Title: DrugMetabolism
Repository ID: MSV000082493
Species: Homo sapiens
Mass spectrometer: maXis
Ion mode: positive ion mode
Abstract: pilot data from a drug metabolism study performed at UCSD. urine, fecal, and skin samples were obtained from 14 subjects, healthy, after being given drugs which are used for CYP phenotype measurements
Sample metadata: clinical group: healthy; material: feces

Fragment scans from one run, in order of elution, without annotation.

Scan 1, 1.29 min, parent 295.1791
203.0195 <73>
205.0786 <59>
211.9991 <73>
215.0209 <73>
218.1429 <107>
220.0084 <86>
237.0352 <83>
237.1299 <73>
259.1483 <90>
261.1317 <111>
265.2126 <100>
267.0499 <62>
276.2053 <83>
277.1553 <90>
278.9083 <69>
295.1783 <999>

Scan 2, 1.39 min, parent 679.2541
164.0774 <44>
197.0079 <34>
330.0386 <35>
337.1008 <504>
338.1070 <127>
345.0482 <35>
352.9662 <42>
365.0437 <48>
365.0900 <39>
365.1338 <999>
366.1488 <163>
367.1439 <65>
505.2752 <41>
572.5002 <44>
577.1390 <35>
586.9308 <41>
622.0234 <62>
629.4170 <35>

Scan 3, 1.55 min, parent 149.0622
105.0303 <118>
120.0257 <35>
130.0805 <31>
131.9992 <30>
138.0579 <40>
149.0584 <999>

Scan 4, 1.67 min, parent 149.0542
84.9558 <29>
105.0300 <135>
130.0595 <36>
149.0579 <999>

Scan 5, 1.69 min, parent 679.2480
225.1147 <49>
293.1641 <34>
294.8993 <49>
325.9221 <47>
337.1050 <580>
338.1127 <208>
365.1363 <999>
366.1365 <340>
367.1389 <57>
384.9196 <40>
442.4017 <55>
479.3441 <72>
493.7935 <49>
551.6992 <34>
566.3608 <66>
622.0269 <38>
662.5869 <55>
666.1804 <49>

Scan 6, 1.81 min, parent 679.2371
290.9420 <43>
296.1178 <49>
329.9780 <53>
337.1043 <682>
338.1019 <169>
365.1353 <999>
365.1765 <45>
365.2336 <61>
366.1431 <286>
367.1362 <39>
436.0541 <47>
527.8890 <39>
555.8782 <43>
570.7067 <41>
577.0774 <59>
588.9899 <47>
630.1091 <41>
649.9967 <57>

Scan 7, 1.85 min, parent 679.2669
297.9101 <63>
302.8580 <40>
330.0251 <75>
337.1042 <579>
338.1102 <28>
339.0699 <30>
363.1324 <30>
365.1371 <999>
366.1405 <341>
474.8836 <33>
479.8666 <42>
531.1218 <37>
584.9460 <30>
589.5488 <37>
593.8568 <42>
601.0217 <53>
621.0334 <30>
627.2022 <32>

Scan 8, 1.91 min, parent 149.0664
105.0287 <999>
116.9698 <135>

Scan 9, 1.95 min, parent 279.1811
114.0905 <52>
177.1177 <65>
178.9995 <84>
189.0438 <76>
195.0983 <52>
206.9403 <136>
211.9466 <68>
215.9259 <68>
219.8625 <95>
220.1317 <381>
220.9988 <87>
221.1318 <63>
233.0711 <49>
254.9135 <65>
257.9698 <52>
263.1500 <54>
270.9273 <49>
279.1818 <999>

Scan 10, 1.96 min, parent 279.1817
107.0456 <54>
114.0969 <44>
136.9306 <38>
149.0773 <38>
163.9310 <54>
193.0147 <46>
213.9138 <42>
220.1337 <167>
224.9174 <38>
234.9418 <36>
237.1622 <113>
244.0151 <42>
245.1396 <60>
247.1019 <64>
255.0182 <54>
262.1513 <117>
274.8587 <58>
279.1807 <999>

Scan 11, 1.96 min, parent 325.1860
111.0758 <51>
137.0573 <69>
142.9707 <41>
172.0985 <73>
207.0485 <47>
216.9284 <49>
234.0607 <47>
235.0711 <43>
248.1305 <90>
250.9426 <58>
251.0761 <43>
265.1444 <49>
277.1008 <126>
278.0952 <75>
304.0349 <71>
307.1728 <73>
308.1636 <54>
325.1885 <999>

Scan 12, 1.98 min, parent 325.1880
113.0655 <98>
137.0498 <95>
149.0593 <57>
159.0812 <66>
181.0818 <57>
201.9757 <66>
211.0763 <75>
213.7921 <123>
223.0115 <75>
248.1403 <83>
263.1975 <100>
281.1510 <75>
283.0891 <72>
288.9849 <80>
299.0399 <118>
300.8871 <98>
307.1839 <175>
325.1876 <999>

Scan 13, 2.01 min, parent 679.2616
203.0918 <52>
221.1023 <52>
222.1031 <64>
337.1035 <653>
338.1040 <252>
338.1455 <54>
352.3857 <66>
356.2980 <50>
365.1382 <999>
366.1384 <204>
368.1402 <60>
389.0708 <50>
414.9188 <54>
487.8759 <52>
508.5711 <60>
563.2000 <52>
624.6870 <54>
667.6010 <62>

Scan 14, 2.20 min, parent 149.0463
76.0121 <173>
105.0296 <999>
130.0066 <195>
130.0830 <143>
132.0023 <143>
138.0387 <293>

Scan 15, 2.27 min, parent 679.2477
302.1189 <26>
337.1026 <361>
338.1021 <49>
355.0822 <33>
359.2482 <27>
361.0280 <34>
365.1370 <999>
366.1363 <191>
367.0728 <26>
405.0084 <27>
418.4236 <30>
465.0946 <26>
488.0101 <35>
501.2053 <40>
513.6873 <28>
525.2709 <33>
603.6226 <37>
622.0367 <70>

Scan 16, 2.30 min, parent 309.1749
81.0199 <71>
113.0517 <76>
113.0761 <115>
151.0737 <58>
165.1651 <60>
185.0833 <89>
210.1257 <71>
219.0538 <81>
221.1086 <60>
222.1297 <68>
232.0501 <76>
240.9393 <73>
243.0546 <86>
246.9927 <60>
255.9206 <81>
291.9824 <99>
307.2984 <58>
309.1765 <999>

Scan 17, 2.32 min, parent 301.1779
139.0849 <84>
147.1212 <116>
157.1295 <58>
208.0572 <74>
210.1391 <61>
214.1211 <177>
236.0520 <76>
259.0613 <61>
264.1172 <63>
268.9108 <61>
272.1621 <155>
275.9860 <61>
278.9618 <61>
288.0374 <66>
296.1296 <61>
297.0967 <61>
299.1314 <79>
301.1762 <999>

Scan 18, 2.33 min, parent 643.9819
267.0896 <437>
301.1686 <468>
311.0553 <374>
334.0907 <500>
365.1284 <515>
456.0059 <484>
459.0766 <374>
487.5549 <437>
491.1176 <484>
491.3470 <390>
506.0938 <593>
525.5012 <390>
533.1752 <406>
553.6041 <484>
600.5562 <421>
602.0242 <671>
640.9961 <999>
641.4965 <515>

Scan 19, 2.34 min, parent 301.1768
99.0404 <55>
105.0316 <51>
112.0832 <51>
130.0856 <47>
147.1211 <134>
195.0467 <56>
219.0733 <49>
222.1187 <49>
246.9419 <64>
251.0856 <56>
257.1481 <53>
271.0384 <49>
280.1592 <81>
291.0766 <68>
295.1000 <87>
297.1115 <98>
298.1361 <56>
301.1765 <999>

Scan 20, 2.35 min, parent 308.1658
85.0267 <62>
105.0289 <65>
112.0801 <116>
139.0372 <62>
143.1031 <105>
147.1181 <165>
153.0236 <60>
190.0751 <60>
207.0588 <62>
236.9914 <85>
238.0480 <65>
264.1511 <82>
275.0761 <82>
277.0861 <65>
289.0867 <65>
290.1228 <68>
292.6966 <85>
308.1676 <999>

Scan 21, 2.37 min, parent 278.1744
97.0755 <14>
105.0277 <19>
114.0991 <71>
131.0446 <19>
131.1273 <64>
145.0659 <18>
154.9299 <16>
173.0599 <16>
178.9990 <19>
187.1290 <18>
190.1134 <16>
199.1147 <35>
201.0414 <17>
214.0692 <14>
245.1361 <17>
249.1534 <102>
269.1698 <92>
278.1752 <999>

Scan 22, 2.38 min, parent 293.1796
114.0981 <34>
131.1259 <123>
136.0770 <24>
155.9589 <18>
167.0903 <18>
192.0751 <27>
195.0834 <24>
203.0732 <17>
214.1189 <124>
215.1171 <18>
255.1023 <46>
256.8919 <17>
264.1548 <49>
265.0682 <20>
283.1651 <25>
285.1779 <16>
291.1635 <23>
293.1804 <999>

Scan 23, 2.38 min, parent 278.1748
107.0456 <54>
114.0945 <40>
128.9845 <32>
149.0086 <34>
176.9784 <42>
178.1160 <32>
186.1201 <44>
199.1146 <58>
204.1301 <40>
211.0247 <31>
219.0874 <39>
236.9515 <71>
243.0322 <31>
249.1512 <93>
253.0869 <56>
259.1405 <60>
265.0988 <35>
278.1746 <999>

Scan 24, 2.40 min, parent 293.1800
114.1001 <260>
131.1293 <85>
134.0569 <67>
189.0529 <100>
191.1244 <56>
206.9773 <69>
211.0878 <71>
213.1103 <58>
214.1201 <98>
217.0509 <134>
218.1054 <69>
235.0726 <91>
255.0805 <60>
264.1576 <136>
265.0456 <56>
282.9831 <71>
284.1844 <85>
293.1795 <999>

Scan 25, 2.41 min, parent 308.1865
114.0969 <83>
161.0428 <53>
171.0032 <70>
181.0331 <61>
191.1068 <95>
193.1604 <56>
229.1232 <70>
230.0287 <85>
233.1747 <95>
234.9543 <61>
287.2369 <80>
290.1333 <66>
299.1816 <85>
299.6784 <102>
304.9579 <73>
306.1555 <75>
306.6775 <70>
308.1835 <999>

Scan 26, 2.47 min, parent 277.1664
95.0461 <24>
97.0728 <35>
98.0564 <51>
107.0418 <25>
114.0996 <66>
131.1263 <177>
132.1295 <58>
157.1044 <39>
159.0423 <30>
187.0355 <63>
197.0989 <40>
212.1029 <27>
230.1082 <24>
248.1369 <31>
263.0672 <46>
265.0847 <94>
268.1602 <93>
277.1665 <999>

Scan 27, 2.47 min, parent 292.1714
98.0532 <60>
107.0455 <99>
114.0982 <46>
131.1272 <358>
157.1098 <173>
166.0911 <74>
171.0814 <42>
213.1133 <123>
217.0457 <189>
227.1088 <68>
233.0694 <50>
236.8825 <55>
263.1483 <119>
267.1073 <54>
271.1615 <70>
283.1645 <44>
283.9467 <80>
292.1727 <999>

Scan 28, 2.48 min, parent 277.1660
98.0600 <36>
114.0987 <78>
131.1263 <178>
156.0884 <33>
157.1078 <57>
193.0273 <48>
200.9297 <29>
211.0990 <75>
216.8479 <31>
229.0655 <31>
230.0278 <35>
234.9490 <31>
236.9409 <29>
247.1302 <55>
265.0930 <93>
268.1593 <65>
269.1580 <43>
277.1677 <999>

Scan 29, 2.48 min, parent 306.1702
98.0765 <85>
105.0288 <72>
131.1273 <153>
157.1073 <98>
173.0993 <101>
182.0527 <85>
197.0020 <81>
227.1102 <91>
230.1420 <85>
238.0609 <72>
261.1074 <75>
269.1335 <75>
276.9039 <91>
277.1137 <107>
280.0080 <75>
285.1584 <104>
291.1671 <81>
306.1662 <999>

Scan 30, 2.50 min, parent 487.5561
139.0285 <89>
147.1124 <69>
155.0705 <82>
164.0751 <127>
192.0684 <130>
197.0191 <110>
215.0285 <89>
215.1252 <82>
313.1034 <82>
315.0882 <79>
334.1001 <117>
346.0249 <117>
353.0852 <76>
366.9882 <82>
406.7034 <76>
467.0789 <100>
467.1516 <79>
487.5534 <999>

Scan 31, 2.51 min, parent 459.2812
84.0798 <110>
89.0553 <386>
91.0594 <127>
133.0521 <100>
133.0835 <999>
134.0921 <227>
177.1118 <469>
239.0592 <90>
239.1402 <152>
327.1968 <93>
339.1337 <172>
348.0649 <86>
395.0843 <86>
413.6552 <114>
417.0857 <86>
421.0215 <100>
439.8891 <138>
459.2780 <482>

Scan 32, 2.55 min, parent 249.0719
117.0602 <103>
137.0912 <138>
141.0664 <98>
144.0526 <85>
157.0606 <107>
159.0809 <236>
175.0726 <116>
176.0519 <169>
179.0000 <89>
183.0224 <129>
189.0918 <103>
189.1225 <152>
204.0723 <218>
215.0204 <187>
229.0441 <98>
232.0713 <138>
234.0885 <134>
249.0735 <999>

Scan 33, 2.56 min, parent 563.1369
86.0910 <80>
249.1082 <83>
251.1222 <89>
280.1210 <95>
292.9847 <77>
331.9455 <86>
335.1785 <89>
337.1036 <999>
338.1113 <304>
380.7692 <75>
422.1254 <109>
464.2415 <75>
489.1913 <86>
500.5771 <83>
527.1552 <195>
527.3199 <83>
529.1681 <89>
563.1354 <508>

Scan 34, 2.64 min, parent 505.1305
123.0389 <74>
230.1662 <83>
281.1367 <89>
283.0077 <92>
288.1033 <74>
303.0792 <101>
308.0616 <101>
311.0241 <86>
313.1028 <80>
342.0717 <80>
407.0680 <89>
420.0405 <71>
420.4216 <68>
421.1604 <71>
435.0211 <89>
480.8061 <92>
483.0282 <89>
505.1328 <999>

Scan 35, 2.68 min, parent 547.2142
229.0703 <60>
233.0820 <87>
297.0601 <83>
305.0912 <75>
337.1052 <999>
338.1128 <135>
339.1070 <73>
339.9579 <64>
349.1771 <75>
376.1933 <68>
416.1891 <77>
451.9146 <62>
453.1125 <60>
465.0809 <79>
485.9740 <60>
499.1900 <64>
545.2054 <87>
547.2151 <508>

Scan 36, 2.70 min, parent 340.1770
89.0381 <36>
149.0577 <36>
151.1176 <28>
163.0737 <249>
181.0446 <83>
185.0996 <31>
219.1009 <45>
233.0229 <33>
249.0808 <32>
253.0149 <33>
258.0601 <34>
258.9751 <36>
302.9415 <38>
323.2214 <30>
331.1263 <38>
337.0988 <72>
338.1066 <999>
340.1812 <184>

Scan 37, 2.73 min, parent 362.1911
99.1136 <62>
163.0763 <47>
173.0597 <50>
238.0538 <92>
239.0266 <50>
243.0965 <107>
250.1029 <55>
261.0517 <67>
277.0394 <75>
283.0116 <72>
305.1029 <102>
307.1470 <47>
329.6908 <80>
337.9717 <47>
338.0110 <90>
360.1829 <55>
360.6890 <62>
362.1926 <999>

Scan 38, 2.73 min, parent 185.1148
105.9426 <56>
107.0408 <58>
117.0047 <86>
119.9555 <70>
125.0598 <86>
142.9607 <64>
143.9608 <72>
160.9686 <75>
161.9657 <67>
162.9820 <56>
163.1118 <184>
164.0343 <120>
164.9831 <75>
181.1241 <86>
185.1140 <999>

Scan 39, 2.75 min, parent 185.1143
89.0354 <69>
105.0654 <39>
117.9772 <48>
121.0563 <37>
142.9244 <69>
145.0496 <65>
148.9675 <52>
157.1207 <39>
161.9429 <65>
163.9379 <59>
164.0581 <121>
164.0943 <50>
167.1059 <74>
170.0430 <76>
179.9806 <48>
181.1375 <52>
185.1149 <999>

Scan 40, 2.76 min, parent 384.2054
147.0455 <41>
148.1108 <45>
149.0570 <52>
166.0882 <58>
171.0155 <43>
202.0400 <52>
204.0862 <50>
217.7441 <58>
240.1175 <61>
247.0897 <80>
258.9277 <67>
302.9823 <47>
331.2162 <69>
335.0679 <52>
343.0502 <47>
360.0251 <43>
363.0008 <78>
384.2027 <999>

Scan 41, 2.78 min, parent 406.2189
134.0609 <28>
144.0771 <37>
149.0602 <33>
156.0756 <23>
167.1016 <25>
169.0078 <23>
244.0896 <29>
249.1434 <24>
268.0948 <24>
368.0785 <25>
382.7342 <25>
395.0374 <23>
395.2267 <24>
396.2243 <51>
403.7163 <43>
404.1408 <33>
404.2121 <66>
406.2198 <999>

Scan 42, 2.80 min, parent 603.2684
207.0969 <33>
227.0567 <110>
245.0642 <150>
263.0764 <54>
337.1027 <45>
365.1427 <49>
371.0248 <26>
413.1014 <38>
413.1887 <26>
415.1649 <999>
416.1693 <201>
417.1636 <47>
433.1830 <42>
454.1103 <38>
471.1135 <49>
534.1611 <28>
569.2078 <56>
592.7882 <28>

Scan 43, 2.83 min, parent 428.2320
89.0529 <125>
160.9879 <72>
177.1196 <92>
198.1077 <89>
269.0957 <83>
294.9974 <89>
299.0557 <64>
340.0508 <106>
353.1083 <92>
355.6939 <67>
381.0043 <86>
402.0358 <81>
408.0563 <81>
410.1787 <89>
411.2589 <78>
425.7201 <164>
426.2282 <122>
428.2321 <999>

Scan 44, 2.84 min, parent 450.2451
87.0380 <32>
89.0573 <37>
133.0849 <25>
167.0660 <25>
177.1138 <39>
233.0795 <30>
254.1411 <58>
334.1065 <54>
353.0319 <30>
360.1384 <36>
378.6744 <30>
429.7488 <36>
439.2508 <37>
440.2477 <42>
446.3636 <27>
447.7353 <38>
448.2314 <35>
450.2440 <999>

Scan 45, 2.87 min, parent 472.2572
188.1057 <44>
196.9953 <44>
210.1228 <53>
331.1015 <80>
342.9811 <53>
350.9920 <51>
359.2354 <59>
363.1658 <46>
398.7477 <57>
408.0338 <60>
439.7684 <57>
442.8861 <85>
461.2345 <51>
461.2755 <110>
469.2446 <46>
469.7494 <92>
469.7951 <44>
472.2592 <999>

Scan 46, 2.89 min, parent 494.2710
169.0448 <29>
180.1112 <24>
211.1495 <30>
220.9918 <23>
252.9907 <27>
266.0238 <30>
318.2189 <24>
336.1382 <25>
367.1552 <31>
371.0756 <28>
377.0214 <25>
401.2781 <34>
448.5509 <24>
472.2605 <25>
483.2775 <37>
491.2661 <48>
491.7657 <59>
494.2708 <999>

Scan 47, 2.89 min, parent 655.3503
133.0809 <39>
179.1022 <39>
189.0521 <36>
337.1051 <895>
338.1078 <999>
339.0654 <41>
339.1090 <303>
340.1185 <55>
447.0981 <36>
467.4488 <35>
500.5298 <47>
516.9290 <35>
563.0436 <42>
581.5550 <39>
595.0947 <35>
602.0344 <36>
652.3468 <47>
655.3494 <184>

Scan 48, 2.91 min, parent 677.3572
273.2031 <35>
305.1519 <45>
337.1074 <281>
338.1018 <37>
362.6541 <35>
365.1381 <999>
365.1961 <54>
366.1393 <171>
374.8013 <34>
393.9776 <36>
409.0437 <34>
450.1088 <35>
513.6041 <39>
544.9372 <34>
584.2338 <35>
645.9670 <35>
674.8469 <59>
677.3652 <156>

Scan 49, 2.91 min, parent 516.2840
144.0764 <36>
156.0797 <21>
167.0003 <19>
177.1131 <45>
188.1019 <30>
243.0698 <20>
350.1792 <21>
401.9561 <23>
405.7651 <21>
439.1952 <20>
478.1798 <24>
488.0530 <30>
505.2987 <55>
513.2793 <37>
513.7960 <41>
514.2059 <23>
514.2787 <36>
516.2836 <999>

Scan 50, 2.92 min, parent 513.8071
133.0865 <649>
188.0981 <325>
232.1285 <362>
233.0781 <999>
239.9290 <400>
265.1772 <437>
285.0666 <549>
287.1443 <387>
300.9923 <575>
306.1029 <412>
342.9985 <524>
354.1475 <512>
366.1937 <375>
436.0382 <562>
439.0192 <475>
455.4068 <400>
484.1479 <350>
505.2982 <949>

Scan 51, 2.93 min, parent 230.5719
105.0297 <999>
106.0361 <59>
145.0135 <95>
149.0580 <257>
150.0595 <75>
151.9774 <29>
160.9882 <97>
161.9944 <40>
163.0266 <251>
179.0005 <266>
181.0388 <86>
197.0111 <268>
198.0221 <33>
207.0531 <211>
212.1008 <57>
215.0209 <357>
216.0294 <93>
225.0664 <224>

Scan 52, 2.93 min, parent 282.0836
105.0277 <401>
153.1227 <128>
154.1309 <111>
160.9914 <149>
178.9988 <280>
183.9981 <124>
185.0929 <121>
197.0088 <290>
198.0311 <97>
223.0950 <107>
230.0710 <159>
232.0605 <86>
235.0985 <104>
252.0121 <80>
253.0747 <83>
267.0553 <442>
272.0735 <104>
282.0826 <999>

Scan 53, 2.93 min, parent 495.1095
133.0854 <80>
160.9896 <132>
179.0009 <88>
197.0117 <126>
249.0408 <185>
267.0556 <505>
268.0537 <106>
285.0203 <250>
285.0665 <510>
287.0208 <109>
301.0948 <110>
303.0298 <999>
304.0354 <90>
305.0288 <288>
311.0780 <151>
459.1346 <559>
460.1323 <113>
495.1147 <140>

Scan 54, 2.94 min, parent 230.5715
105.0303 <999>
145.0166 <43>
147.9823 <27>
149.0569 <106>
150.0570 <34>
160.9902 <135>
163.0278 <85>
179.0010 <205>
180.0013 <45>
181.0371 <50>
182.9962 <33>
197.0109 <175>
198.0145 <68>
207.0564 <126>
209.0657 <37>
212.1033 <39>
215.0225 <271>
225.0658 <72>

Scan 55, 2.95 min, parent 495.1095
160.9906 <77>
197.0159 <96>
198.0145 <52>
215.0229 <123>
249.0447 <98>
267.0562 <448>
285.0187 <220>
285.0680 <535>
287.0142 <47>
301.0997 <66>
303.0295 <999>
304.0311 <112>
305.0279 <246>
311.0830 <122>
459.1335 <728>
460.1373 <164>
461.1389 <61>
495.1101 <62>

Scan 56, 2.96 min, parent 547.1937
233.0787 <118>
234.0800 <28>
337.1057 <999>
338.1077 <215>
339.1166 <40>

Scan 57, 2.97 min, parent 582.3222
166.0836 <29>
177.1072 <37>
209.0683 <29>
269.1828 <45>
270.1201 <55>
271.1855 <48>
337.1013 <49>
376.2358 <29>
391.1849 <29>
419.4888 <37>
487.5520 <30>
498.9806 <35>
571.3305 <98>
571.8400 <62>
579.3162 <60>
579.8290 <70>
580.3520 <45>
582.3226 <999>

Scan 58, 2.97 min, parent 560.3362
89.0563 <296>
102.0645 <232>
133.0839 <999>
144.0755 <146>
146.0946 <287>
177.1132 <412>
199.1216 <262>
243.1559 <137>
285.0662 <236>
337.1041 <150>
383.0770 <137>
389.0970 <154>
399.1917 <142>
411.0927 <223>
449.2169 <180>
454.8705 <163>
485.0745 <176>
498.8248 <146>

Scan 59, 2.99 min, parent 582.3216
89.0545 <110>
133.0855 <96>
155.0982 <57>
177.1114 <86>
221.1359 <130>
265.1440 <51>
337.1157 <50>
355.2074 <45>
441.4267 <64>
447.5125 <48>
477.0942 <55>
509.6205 <63>
553.7779 <51>
571.8760 <50>
579.2606 <75>
579.3210 <110>
580.3438 <82>
582.3210 <999>

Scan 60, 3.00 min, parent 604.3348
89.0549 <141>
91.0583 <70>
133.0836 <179>
149.0590 <70>
178.1132 <81>
188.1059 <123>
210.1116 <72>
243.1546 <79>
256.0918 <132>
265.1590 <72>
342.2066 <86>
369.1003 <81>
557.2881 <76>
592.3659 <74>
598.3043 <79>
602.0046 <93>
602.3961 <90>
604.3365 <999>
